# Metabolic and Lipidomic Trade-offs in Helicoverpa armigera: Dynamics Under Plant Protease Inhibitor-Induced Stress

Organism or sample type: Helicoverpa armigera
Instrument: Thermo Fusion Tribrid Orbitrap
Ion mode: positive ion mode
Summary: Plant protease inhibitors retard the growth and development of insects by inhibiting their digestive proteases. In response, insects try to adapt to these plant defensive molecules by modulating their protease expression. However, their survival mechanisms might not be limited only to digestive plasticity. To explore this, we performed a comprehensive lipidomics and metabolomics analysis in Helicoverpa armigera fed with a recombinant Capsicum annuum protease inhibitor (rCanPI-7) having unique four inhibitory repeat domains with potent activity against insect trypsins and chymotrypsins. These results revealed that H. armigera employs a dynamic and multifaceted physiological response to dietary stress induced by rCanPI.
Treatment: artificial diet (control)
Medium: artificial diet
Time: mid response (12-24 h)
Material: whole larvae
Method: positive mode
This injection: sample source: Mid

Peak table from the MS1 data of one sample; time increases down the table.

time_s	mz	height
53	311.2195	3.6e5
53	405.2721	3.6e5
53	588.2663	2.6e5
53	465.2905	1.4e5
53	552.2667	1.3e5
53	395.1804	1.3e5
53	401.1550	1.2e5
53	574.3075	1.2e5
53	441.2222	1.2e5
53	466.1724	1.0e5
53	297.1442	1.0e5
53	268.2228	9.9e4
53	474.2585	9.8e4
53	344.2408	9.5e4
53	363.2982	9.2e4
53	402.2825	9.0e4
53	269.0790	8.6e4
53	512.2951	8.6e4
53	513.2429	8.0e4
53	312.2489	7.9e4
53	444.2828	7.8e4
53	323.1597	7.8e4
53	392.2156	7.0e4
53	449.1460	6.8e4
53	570.2558	6.8e4
53	327.2145	6.2e4
53	572.2916	6.1e4
53	492.3135	6.0e4
53	463.2746	5.9e4
53	399.2117	5.3e4
53	429.2146	4.7e4
53	411.1753	4.5e4
53	519.2205	4.5e4
53	500.2733	4.5e4
55	463.2538	7.3e5
55	371.2169	3.7e5
55	295.1286	3.2e5
55	532.3001	3.0e5
55	288.2513	2.3e5
55	355.2430	1.8e5
55	393.1648	1.5e5
55	502.2405	1.1e5
55	333.2613	1.1e5
55	576.3240	1.1e5
55	501.2098	8.0e4
55	941.5052	7.5e4
55	784.5809	7.2e4
55	518.2716	7.1e4
55	266.1498	6.9e4
55	446.2734	6.5e4
55	325.1753	5.8e4
55	490.2533	5.4e4
55	347.1596	5.3e4
55	301.2100	4.9e4
55	374.2876	4.6e4
55	341.2294	4.3e4
57	293.2090	6.2e5
57	297.2404	5.4e5
57	401.2983	4.9e5
57	267.1207	2.7e5
57	409.1595	2.5e5
57	578.2461	2.2e5
57	441.1282	2.0e5
57	351.2117	2.0e5
57	811.3042	1.8e5
57	536.2929	1.6e5
57	269.1132	1.5e5
57	280.2333	1.3e5
57	277.1893	1.2e5
57	485.2359	1.0e5
57	467.2012	1.0e5
57	349.1961	9.5e4
57	267.1937	7.8e4
57	261.2196	7.7e4
57	356.2772	7.7e4
57	439.2540	6.1e4
57	289.1779	5.7e4
57	327.1545	5.6e4
57	513.3978	5.2e4
57	451.2064	5.1e4
57	281.1705	4.9e4
57	383.2881	4.9e4
57	304.2825	4.8e4
57	408.2717	4.8e4
57	265.1780	4.6e4
57	783.5684	4.6e4
57	358.2564	4.4e4
57	384.2719	4.4e4
57	385.1601	4.4e4
57	453.1857	4.3e4
59	353.2274	1.0e6
59	432.2352	1.0e6
59	313.2352	9.9e5
59	372.2409	9.6e5
59	260.2566	6.8e5
59	447.2800	4.3e5
59	431.2148	3.1e5
59	370.3291	3.0e5
59	275.1987	2.9e5
59	315.2508	2.9e5
59	258.2773	2.6e5
59	515.2585	2.6e5
59	331.2456	2.6e5
59	281.1001	2.4e5
59	494.3292	2.1e5
59	349.1751	2.0e5
59	477.3027	2.0e5
59	394.2328	1.9e5
59	540.2439	1.9e5
59	524.2699	1.6e5
59	356.1446	1.4e5
59	499.2847	1.4e5
59	253.1393	1.3e5
59	351.2505	1.0e5
59	269.2093	8.9e4
59	412.3030	7.9e4
59	461.2384	7.8e4
59	323.2194	6.5e4
59	758.5651	6.4e4
59	302.2668	6.4e4
59	409.2323	6.1e4
59	376.3031	6.1e4
59	542.2825	6.1e4
59	279.0914	5.9e4
59	311.2559	5.3e4
59	469.2618	5.1e4
59	321.2038	4.7e4
59	520.2986	4.4e4
59	383.1042	4.4e4
60	518.3209	9.0e5
60	348.3084	7.2e5
60	574.2872	6.3e5
60	572.2715	5.3e5
60	556.3576	3.8e5
60	425.2272	3.6e5
60	558.3135	3.3e5
60	556.2977	3.3e5
60	396.2486	1.5e5
60	259.2039	8.7e4
60	377.1699	4.8e4
60	372.2719	4.3e4
62	318.1890	5.6e5
62	423.2826	5.0e5
62	445.3243	3.2e5
62	476.2734	3.1e5
62	492.2689	2.8e5
62	379.1855	2.5e5
62	460.3603	2.3e5
62	414.2125	1.6e5
62	507.2321	1.5e5
62	346.2565	1.2e5
64	427.3138	1.1e6
64	383.2169	4.1e5
64	381.2012	2.8e5
64	301.1628	2.2e5
64	421.3145	1.7e5
64	465.0237	1.6e5
64	398.2388	1.1e5
64	449.2956	1.0e5
64	369.2609	1.0e5
64	372.3083	8.6e4
64	465.2694	7.5e4
66	453.1643	9.3e5
66	340.2798	8.9e5
66	275.2655	6.5e5
66	274.2884	6.0e5
66	274.2580	6.0e5
66	356.2535	4.1e5
66	649.5224	3.9e5
66	256.2614	3.4e5
66	274.3037	3.0e5
66	274.2457	2.4e5
66	274.2425	2.0e5
66	460.2665	1.9e5
66	274.2314	1.7e5
66	447.1139	1.5e5
66	198.2203	9.7e4
66	445.2854	8.3e4
66	360.2720	7.0e4
68	435.2114	9.9e5
68	275.6241	5.5e5
68	272.9294	5.5e5
68	341.1936	3.2e5
68	318.3089	3.0e5
68	277.2790	2.5e5
68	503.3081	2.5e5
68	397.2559	2.4e5
68	414.2824	1.8e5
68	319.2957	1.3e5
68	437.1905	1.1e5
68	264.1571	9.9e4
68	467.2982	7.0e4
69	427.2429	4.7e5
69	274.2940	4.2e5
69	371.2765	3.7e5
69	442.3498	2.0e5
69	661.2710	1.1e5
69	426.2306	8.6e4
71	411.2689	3.8e5
71	274.2277	8.2e4
71	644.4483	7.3e4
73	334.2928	4.5e5
73	359.1803	2.1e5
73	494.2847	1.4e5
73	660.4561	1.2e5
73	372.3449	1.1e5
73	381.2489	1.1e5
73	230.2463	5.1e4
75	387.1905	1.0e6
75	425.1463	4.8e5
75	329.2412	4.8e5
75	343.2931	2.0e5
75	440.3342	1.9e5
75	423.2116	1.1e5
75	409.2534	1.1e5
75	616.4299	1.1e5
75	258.2771	1.0e5
75	365.2750	1.0e5
75	407.2378	8.3e4
75	351.2230	8.1e4
75	258.1082	8.0e4
75	288.2514	7.2e4
75	482.3082	6.9e4
75	575.2906	4.4e4
76	335.2558	9.4e5
76	504.3037	8.0e5
76	612.3107	2.7e5
76	475.2902	2.7e5
76	619.2843	2.5e5
76	359.2557	1.8e5
76	409.1722	1.6e5
76	300.2876	1.5e5
76	432.2481	1.5e5
76	344.2772	1.4e5
76	440.2745	1.1e5
76	485.2358	1.0e5
76	542.2593	1.0e5
76	490.2891	9.7e4
76	636.3106	9.3e4
76	641.2660	8.3e4
76	599.3763	6.4e4
76	878.5338	6.1e4
76	384.2202	5.8e4
76	347.1830	5.7e4
76	350.3031	5.3e4
76	315.1572	5.2e4
76	431.2279	5.0e4
76	404.2172	4.6e4
76	580.3671	4.2e4
78	463.2539	6.5e5
78	367.2430	3.8e5
78	408.2719	3.5e5
78	617.2662	2.7e5
78	332.3137	1.9e5
78	601.2737	1.7e5
78	469.2619	1.2e5
78	639.2479	8.6e4
78	312.2512	7.7e4
78	513.3981	7.4e4
78	301.1739	6.2e4
78	363.2118	5.5e4
78	345.2613	5.1e4
78	386.3240	4.8e4
80	577.2738	8.3e5
80	466.2898	7.7e5
80	544.2638	5.7e5
80	663.2867	3.8e5
80	540.2439	1.4e5
80	526.2857	1.3e5
80	272.2932	8.4e4
80	723.4166	8.4e4
80	470.3561	8.1e4
80	484.2776	8.0e4
80	407.2771	7.9e4
80	488.2723	7.2e4
80	633.2408	6.9e4
80	860.5231	6.2e4
80	558.2198	6.0e4
80	304.2616	5.7e4
80	564.2276	5.4e4
80	463.2439	5.3e4
80	378.2379	5.1e4
80	390.2613	4.7e4
82	649.4613	2.7e5
82	542.2457	2.3e5
82	261.2196	2.1e5
82	252.2305	2.0e5
82	486.2932	1.8e5
82	360.3084	1.6e5
82	524.2698	1.5e5
82	325.2352	1.1e5
82	339.2869	9.6e4
82	344.2419	8.4e4
82	511.3243	8.0e4
82	647.4454	7.9e4
82	357.1988	7.7e4
82	450.2877	7.4e4
82	783.5065	6.5e4
82	783.5683	6.1e4
82	784.5808	6.1e4
82	430.2076	5.0e4
82	337.2426	4.8e4
82	388.3033	4.6e4
82	645.2759	4.3e4
84	313.2352	1.1e6
84	355.2567	3.7e5
84	309.2403	3.5e5
84	307.2247	2.8e5
84	409.2781	2.1e5
84	260.2567	2.0e5
84	330.2980	1.9e5
84	689.4331	1.7e5
84	520.2977	1.7e5
84	651.4775	1.5e5
84	347.2168	1.5e5
84	322.2719	1.4e5
84	687.4170	1.4e5
84	332.2774	1.0e5
84	291.2298	9.7e4
84	363.1908	8.6e4
84	338.2664	6.7e4
84	243.2090	6.4e4
84	377.2386	6.1e4
84	424.2433	5.7e4
84	542.2794	4.8e4
84	562.3470	4.4e4
85	516.3051	5.4e5
85	673.4588	4.5e5
85	359.2144	3.5e5
85	671.4432	2.6e5
85	413.2846	2.0e5
85	375.1883	1.7e5
85	518.2828	1.4e5
85	454.2899	1.3e5
85	259.2039	1.1e5
85	400.3396	1.0e5
85	362.2641	9.1e4
85	437.3095	8.8e4
85	373.2923	6.8e4
85	985.6873	6.3e4
85	669.4280	5.9e4
85	987.7025	5.7e4
85	327.0759	5.2e4
85	540.2645	4.9e4
85	443.1753	4.7e4
85	438.2682	4.6e4
85	568.3210	4.4e4
87	358.2927	5.7e5
87	304.2977	5.1e5
87	376.3396	3.0e5
87	370.2927	1.2e5
87	429.2585	1.1e5
87	507.2687	7.9e4
87	474.2586	7.9e4
87	357.2723	6.4e4
87	475.2629	4.5e4
87	520.3368	4.4e4
87	354.2824	4.2e4
89	365.2274	1.5e5
89	427.2015	1.2e5
89	733.4818	6.2e4
89	495.1886	5.8e4
89	538.2870	4.6e4
91	343.2567	2.1e5
91	530.2610	8.5e4
91	828.5320	6.4e4
93	351.2506	4.7e5
93	407.2167	3.4e5
93	514.2875	2.1e5
93	409.2323	1.6e5
93	414.3186	1.4e5
93	539.2373	1.1e5
93	342.2980	9.8e4
93	394.2620	5.9e4
93	364.2798	5.6e4
93	553.2740	4.7e4
93	576.3025	4.4e4
93	288.9200	4.3e4
94	390.3552	4.5e5
94	391.2429	4.4e5
94	396.3081	4.0e5
94	496.2639	3.5e5
94	304.2823	1.5e5
94	450.2587	1.2e5
94	496.3002	1.0e5
94	294.2125	9.1e4
94	344.3135	8.5e4
94	533.3371	8.2e4
94	356.2770	7.6e4
94	342.2615	6.3e4
94	300.3242	5.1e4
94	423.2720	4.5e4
94	658.5062	4.4e4
96	303.3019	5.8e5
96	409.3033	4.2e5
96	333.2013	2.8e5
96	381.2721	2.7e5
96	641.2635	2.6e5
96	324.2857	2.4e5
96	368.3111	2.2e5
